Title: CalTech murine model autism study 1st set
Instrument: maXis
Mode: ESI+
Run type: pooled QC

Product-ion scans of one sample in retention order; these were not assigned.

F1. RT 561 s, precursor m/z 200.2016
|| Mass || intensity ||
|| 83.0876 || 81 ||
|| 97.1032 || 86 ||
|| 98.9728 || 37 ||
|| 100.0772 || 57 ||
|| 112.1163 || 57 ||
|| 116.9781 || 55 ||
|| 133.0524 || 76 ||
|| 137.9636 || 117 ||
|| 148.9563 || 57 ||
|| 157.9733 || 146 ||
|| 158.9753 || 52 ||
|| 159.8031 || 44 ||
|| 159.9523 || 76 ||
|| 159.9730 || 39 ||
|| 175.9864 || 214 ||
|| 177.9796 || 73 ||
|| 193.9972 || 63 ||
|| 195.9702 || 52 ||
|| 200.2021 || 1000 ||

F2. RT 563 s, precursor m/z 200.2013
|| Mass || intensity ||
|| 116.9674 || 83 ||
|| 125.0935 || 69 ||
|| 128.9632 || 76 ||
|| 134.9571 || 94 ||
|| 136.8815 || 40 ||
|| 140.1414 || 90 ||
|| 156.9988 || 72 ||
|| 157.8913 || 97 ||
|| 157.9757 || 213 ||
|| 158.9563 || 227 ||
|| 160.0274 || 105 ||
|| 175.9839 || 480 ||
|| 176.0232 || 76 ||
|| 176.9893 || 119 ||
|| 177.9634 || 69 ||
|| 177.9820 || 296 ||
|| 182.9641 || 155 ||
|| 193.9755 || 76 ||
|| 195.9747 || 119 ||
|| 200.2032 || 1000 ||

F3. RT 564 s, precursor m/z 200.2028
|| Mass || intensity ||
|| 98.0666 || 93 ||
|| 98.9762 || 112 ||
|| 113.9888 || 76 ||
|| 116.9878 || 68 ||
|| 120.9365 || 60 ||
|| 126.9671 || 46 ||
|| 131.0876 || 82 ||
|| 132.9729 || 57 ||
|| 132.9973 || 87 ||
|| 133.9832 || 79 ||
|| 157.9733 || 333 ||
|| 158.9672 || 90 ||
|| 159.9733 || 128 ||
|| 160.0438 || 112 ||
|| 165.1697 || 101 ||
|| 172.9584 || 63 ||
|| 174.0013 || 90 ||
|| 175.9792 || 126 ||
|| 176.9751 || 63 ||
|| 177.0069 || 63 ||
|| 177.9584 || 158 ||
|| 177.9805 || 90 ||
|| 180.9274 || 57 ||
|| 186.9429 || 66 ||
|| 194.0016 || 71 ||
|| 195.0192 || 71 ||
|| 195.9612 || 49 ||
|| 200.2019 || 1000 ||

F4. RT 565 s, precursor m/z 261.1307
|| Mass || intensity ||
|| 120.0030 || 119 ||
|| 150.9248 || 93 ||
|| 152.8277 || 84 ||
|| 182.1839 || 177 ||
|| 186.8963 || 49 ||
|| 209.9866 || 66 ||
|| 214.2073 || 155 ||
|| 233.0241 || 124 ||
|| 237.0172 || 102 ||
|| 249.0574 || 133 ||
|| 259.1178 || 106 ||
|| 261.1335 || 1000 ||

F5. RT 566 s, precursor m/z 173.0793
|| Mass || intensity ||
|| 100.9422 || 59 ||
|| 101.0601 || 104 ||
|| 125.9561 || 74 ||
|| 131.9282 || 44 ||
|| 132.8809 || 71 ||
|| 149.9423 || 83 ||
|| 149.9631 || 101 ||
|| 151.9395 || 118 ||
|| 156.1032 || 53 ||
|| 159.0097 || 59 ||
|| 173.0817 || 1000 ||

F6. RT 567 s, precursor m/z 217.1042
|| Mass || intensity ||
|| 110.9146 || 44 ||
|| 116.0026 || 79 ||
|| 116.1008 || 82 ||
|| 133.9223 || 123 ||
|| 133.9328 || 134 ||
|| 140.0040 || 63 ||
|| 151.9862 || 87 ||
|| 159.1169 || 68 ||
|| 161.9346 || 33 ||
|| 174.9538 || 96 ||
|| 175.9540 || 55 ||
|| 183.0007 || 44 ||
|| 192.0000 || 41 ||
|| 192.9854 || 66 ||
|| 217.1052 || 1000 ||

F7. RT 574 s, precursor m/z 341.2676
|| Mass || intensity ||
|| 132.1032 || 92 ||
|| 135.0062 || 167 ||
|| 162.9086 || 96 ||
|| 163.9731 || 92 ||
|| 170.9075 || 143 ||
|| 184.0707 || 159 ||
|| 185.0609 || 92 ||
|| 217.8671 || 56 ||
|| 218.2031 || 96 ||
|| 240.2359 || 112 ||
|| 241.8772 || 104 ||
|| 255.8300 || 100 ||
|| 261.8477 || 76 ||
|| 261.8866 || 80 ||
|| 275.8559 || 84 ||
|| 276.8817 || 64 ||
|| 282.2802 || 108 ||
|| 288.8285 || 80 ||
|| 294.8796 || 64 ||
|| 295.0359 || 104 ||
|| 300.9035 || 80 ||
|| 301.1413 || 163 ||
|| 302.8051 || 100 ||
|| 303.2357 || 96 ||
|| 317.9815 || 84 ||
|| 322.9665 || 88 ||
|| 337.8625 || 88 ||
|| 341.2647 || 1000 ||

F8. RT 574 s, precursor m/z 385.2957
|| Mass || intensity ||
|| 80.9536 || 78 ||
|| 133.1023 || 68 ||
|| 136.0040 || 66 ||
|| 162.9050 || 54 ||
|| 180.1362 || 34 ||
|| 186.1204 || 71 ||
|| 207.0324 || 51 ||
|| 218.9554 || 56 ||
|| 237.9278 || 103 ||
|| 250.1356 || 86 ||
|| 250.1872 || 34 ||
|| 277.1527 || 39 ||
|| 281.7379 || 34 ||
|| 291.9301 || 44 ||
|| 313.2086 || 115 ||
|| 325.1089 || 68 ||
|| 325.2068 || 86 ||
|| 325.8262 || 27 ||
|| 329.8892 || 56 ||
|| 338.3343 || 32 ||
|| 339.0739 || 64 ||
|| 383.1726 || 86 ||
|| 383.2507 || 90 ||
|| 383.3282 || 37 ||
|| 385.2961 || 1000 ||

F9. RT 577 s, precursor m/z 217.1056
|| Mass || intensity ||
|| 98.9743 || 29 ||
|| 115.9621 || 38 ||
|| 119.1256 || 25 ||
|| 133.9265 || 43 ||
|| 135.9241 || 48 ||
|| 145.0785 || 38 ||
|| 150.9750 || 36 ||
|| 151.9408 || 106 ||
|| 156.8911 || 34 ||
|| 170.9908 || 59 ||
|| 174.9445 || 61 ||
|| 175.9462 || 32 ||
|| 183.0147 || 30 ||
|| 193.9988 || 59 ||
|| 194.9615 || 32 ||
|| 195.0199 || 82 ||
|| 201.1292 || 29 ||
|| 211.1781 || 45 ||
|| 217.1053 || 1000 ||

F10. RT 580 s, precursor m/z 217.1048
|| Mass || intensity ||
|| 115.9621 || 68 ||
|| 129.9608 || 62 ||
|| 133.9261 || 137 ||
|| 140.9942 || 81 ||
|| 148.0032 || 102 ||
|| 151.9457 || 87 ||
|| 151.9818 || 112 ||
|| 159.0101 || 78 ||
|| 165.1063 || 78 ||
|| 174.9631 || 205 ||
|| 181.8873 || 71 ||
|| 185.0147 || 56 ||
|| 189.0829 || 62 ||
|| 192.9683 || 62 ||
|| 193.9739 || 112 ||
|| 195.9873 || 71 ||
|| 196.9848 || 84 ||
|| 215.0978 || 118 ||
|| 217.1082 || 1000 ||

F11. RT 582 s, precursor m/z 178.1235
|| Mass || intensity ||
|| 119.0479 || 130 ||
|| 137.9225 || 61 ||
|| 142.9563 || 61 ||
|| 143.9769 || 58 ||
|| 153.9416 || 56 ||
|| 160.9580 || 63 ||
|| 164.9517 || 90 ||
|| 178.1249 || 1000 ||

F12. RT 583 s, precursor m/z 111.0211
|| Mass || intensity ||
|| 77.9995 || 207 ||
|| 79.0012 || 277 ||
|| 87.0037 || 793 ||
|| 87.0364 || 137 ||
|| 88.0060 || 660 ||
|| 89.0030 || 117 ||
|| 96.0095 || 207 ||
|| 97.0102 || 1000 ||
|| 97.9300 || 70 ||
|| 98.0041 || 123 ||
|| 99.0121 || 127 ||
|| 100.0102 || 223 ||
|| 101.0091 || 173 ||
|| 102.8579 || 83 ||
|| 106.0156 || 303 ||
|| 107.0176 || 103 ||
|| 109.0196 || 197 ||
|| 111.0214 || 143 ||

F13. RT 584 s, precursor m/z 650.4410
|| Mass || intensity ||
|| 184.0743 || 1000 ||
|| 650.4427 || 852 ||

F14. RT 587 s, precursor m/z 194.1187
|| Mass || intensity ||
|| 130.9996 || 92 ||
|| 133.0880 || 88 ||
|| 135.0436 || 138 ||
|| 136.0476 || 92 ||
|| 137.9671 || 49 ||
|| 150.9783 || 81 ||
|| 151.9358 || 113 ||
|| 154.0267 || 99 ||
|| 154.9629 || 92 ||
|| 160.9775 || 49 ||
|| 170.9784 || 74 ||
|| 194.1192 || 1000 ||

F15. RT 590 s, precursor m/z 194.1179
|| Mass || intensity ||
|| 107.0502 || 89 ||
|| 112.0451 || 43 ||
|| 118.0015 || 72 ||
|| 131.0176 || 69 ||
|| 135.0439 || 408 ||
|| 136.0495 || 89 ||
|| 149.0160 || 75 ||
|| 153.9726 || 60 ||
|| 159.0057 || 78 ||
|| 172.9819 || 55 ||
|| 177.1532 || 135 ||
|| 184.8787 || 66 ||
|| 185.1273 || 52 ||
|| 194.1214 || 1000 ||

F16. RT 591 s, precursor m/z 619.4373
|| Mass || intensity ||
|| 94.0789 || 214 ||
|| 121.0668 || 120 ||
|| 153.0564 || 98 ||
|| 168.0671 || 107 ||
|| 203.0431 || 111 ||
|| 207.9440 || 111 ||
|| 286.9113 || 128 ||
|| 289.9444 || 98 ||
|| 294.9333 || 98 ||
|| 309.9541 || 111 ||
|| 344.2062 || 124 ||
|| 349.1393 || 107 ||
|| 364.7636 || 111 ||
|| 426.8346 || 115 ||
|| 470.1375 || 141 ||
|| 497.2089 || 124 ||
|| 528.1575 || 111 ||
|| 531.1812 || 103 ||
|| 539.8960 || 120 ||
|| 540.8815 || 201 ||
|| 560.0338 || 107 ||
|| 574.3132 || 120 ||
|| 601.4041 || 154 ||
|| 607.7384 || 103 ||
|| 616.4648 || 107 ||
|| 617.3446 || 158 ||
|| 617.4492 || 197 ||
|| 619.4450 || 1000 ||

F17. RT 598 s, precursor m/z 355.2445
|| Mass || intensity ||
|| 83.0868 || 125 ||
|| 86.0975 || 75 ||
|| 131.0936 || 192 ||
|| 134.0904 || 112 ||
|| 135.0038 || 75 ||
|| 137.1314 || 62 ||
|| 141.1291 || 92 ||
|| 147.0843 || 88 ||
|| 154.9649 || 88 ||
|| 185.1039 || 92 ||
|| 187.1314 || 104 ||
|| 195.1381 || 96 ||
|| 206.8765 || 79 ||
|| 230.1262 || 79 ||
|| 262.9262 || 75 ||
|| 265.2649 || 88 ||
|| 270.8838 || 104 ||
|| 274.8161 || 58 ||
|| 279.2819 || 121 ||
|| 286.9363 || 79 ||
|| 308.8618 || 83 ||
|| 319.1945 || 117 ||
|| 331.3065 || 96 ||
|| 332.3096 || 146 ||
|| 333.3124 || 92 ||
|| 353.1692 || 96 ||
|| 353.2781 || 88 ||
|| 355.2477 || 1000 ||

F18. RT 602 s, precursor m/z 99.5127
|| Mass || intensity ||
|| 78.0023 || 375 ||
|| 86.9985 || 125 ||
|| 88.0024 || 409 ||
|| 89.0021 || 364 ||
|| 91.0087 || 261 ||
|| 97.0089 || 1000 ||

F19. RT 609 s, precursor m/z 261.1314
|| Mass || intensity ||
|| 80.9494 || 100 ||
|| 147.0772 || 90 ||
|| 149.0454 || 138 ||
|| 149.9640 || 59 ||
|| 152.9904 || 110 ||
|| 192.1013 || 69 ||
|| 220.1532 || 107 ||
|| 223.8685 || 100 ||
|| 232.1926 || 103 ||
|| 246.0185 || 114 ||
|| 259.2879 || 159 ||
|| 261.1291 || 1000 ||

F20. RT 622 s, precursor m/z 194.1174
|| Mass || intensity ||
|| 85.0417 || 70 ||
|| 86.0597 || 102 ||
|| 98.9894 || 105 ||
|| 102.9698 || 86 ||
|| 113.9390 || 80 ||
|| 133.0880 || 61 ||
|| 133.9205 || 67 ||
|| 135.0031 || 64 ||
|| 135.0435 || 163 ||
|| 136.0457 || 83 ||
|| 152.9354 || 51 ||
|| 170.9460 || 93 ||
|| 170.9856 || 86 ||
|| 194.1185 || 1000 ||

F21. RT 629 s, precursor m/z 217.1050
|| Mass || intensity ||
|| 105.9934 || 30 ||
|| 112.9880 || 52 ||
|| 121.1013 || 69 ||
|| 133.9329 || 63 ||
|| 133.9751 || 54 ||
|| 136.8403 || 30 ||
|| 140.0720 || 71 ||
|| 143.9550 || 73 ||
|| 149.0141 || 69 ||
|| 149.9384 || 32 ||
|| 151.9383 || 86 ||
|| 151.9800 || 56 ||
|| 153.9379 || 45 ||
|| 167.0236 || 54 ||
|| 207.1347 || 175 ||
|| 209.9371 || 48 ||
|| 217.1064 || 1000 ||

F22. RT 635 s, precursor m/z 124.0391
|| Mass || intensity ||
|| 115.9636 || 35 ||
|| 124.0393 || 1000 ||

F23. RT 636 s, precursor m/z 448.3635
|| Mass || intensity ||
|| 124.9994 || 140 ||
|| 152.1536 || 143 ||
|| 163.0170 || 87 ||
|| 171.1375 || 91 ||
|| 172.1445 || 94 ||
|| 188.9986 || 113 ||
|| 249.9144 || 132 ||
|| 266.8383 || 87 ||
|| 267.2683 || 102 ||
|| 272.0984 || 98 ||
|| 291.2340 || 98 ||
|| 303.1375 || 91 ||
|| 303.9572 || 102 ||
|| 316.9025 || 87 ||
|| 323.1456 || 102 ||
|| 354.1182 || 128 ||
|| 382.7837 || 83 ||
|| 383.0158 || 87 ||
|| 399.8528 || 79 ||
|| 404.2775 || 140 ||
|| 422.9714 || 87 ||
|| 425.8301 || 162 ||
|| 426.3108 || 91 ||
|| 427.3414 || 83 ||
|| 427.8175 || 113 ||
|| 430.2766 || 113 ||
|| 436.2521 || 158 ||
|| 448.3621 || 1000 ||

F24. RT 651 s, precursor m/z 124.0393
|| Mass || intensity ||
|| 80.0473 || 33 ||
|| 124.0398 || 1000 ||

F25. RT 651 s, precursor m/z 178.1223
|| Mass || intensity ||
|| 101.0068 || 105 ||
|| 119.0513 || 216 ||
|| 120.0570 || 91 ||
|| 121.0608 || 60 ||
|| 127.0665 || 94 ||
|| 135.9252 || 68 ||
|| 137.9241 || 54 ||
|| 170.1692 || 60 ||
|| 178.1236 || 1000 ||

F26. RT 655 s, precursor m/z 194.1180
|| Mass || intensity ||
|| 135.0450 || 250 ||
|| 144.9689 || 40 ||
|| 169.9586 || 63 ||
|| 194.1201 || 1000 ||

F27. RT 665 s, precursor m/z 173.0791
|| Mass || intensity ||
|| 102.9682 || 141 ||
|| 133.9274 || 97 ||
|| 155.9771 || 115 ||
|| 173.0768 || 1000 ||

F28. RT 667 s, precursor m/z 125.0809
|| Mass || intensity ||
|| 84.0445 || 1000 ||
|| 85.0588 || 706 ||
|| 115.0278 || 970 ||
|| 115.9600 || 353 ||
|| 116.9703 || 706 ||

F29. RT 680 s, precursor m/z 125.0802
|| Mass || intensity ||
|| 78.0365 || 485 ||
|| 83.0590 || 697 ||
|| 84.0433 || 636 ||
|| 84.9580 || 727 ||
|| 108.0658 || 1000 ||
|| 115.9617 || 636 ||

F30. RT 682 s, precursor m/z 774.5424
|| Mass || intensity ||
|| 79.0534 || 128 ||
|| 97.1032 || 94 ||
|| 147.0833 || 99 ||
|| 161.1313 || 133 ||
|| 175.1479 || 116 ||
|| 184.0721 || 700 ||
|| 185.0775 || 140 ||
|| 195.0036 || 249 ||
|| 265.2491 || 104 ||
|| 337.2662 || 109 ||
|| 339.2859 || 225 ||
|| 385.2750 || 1000 ||
|| 386.2807 || 392 ||
|| 389.2999 || 111 ||
|| 390.2804 || 167 ||
|| 508.2848 || 208 ||
|| 509.2627 || 99 ||
|| 603.5319 || 138 ||
|| 630.5563 || 92 ||
|| 633.5194 || 167 ||
|| 634.5303 || 104 ||
|| 634.5641 || 116 ||
|| 770.5121 || 232 ||
|| 771.5175 || 259 ||
|| 771.6226 || 191 ||
|| 772.5266 || 162 ||
|| 772.6393 || 150 ||
|| 774.5482 || 976 ||
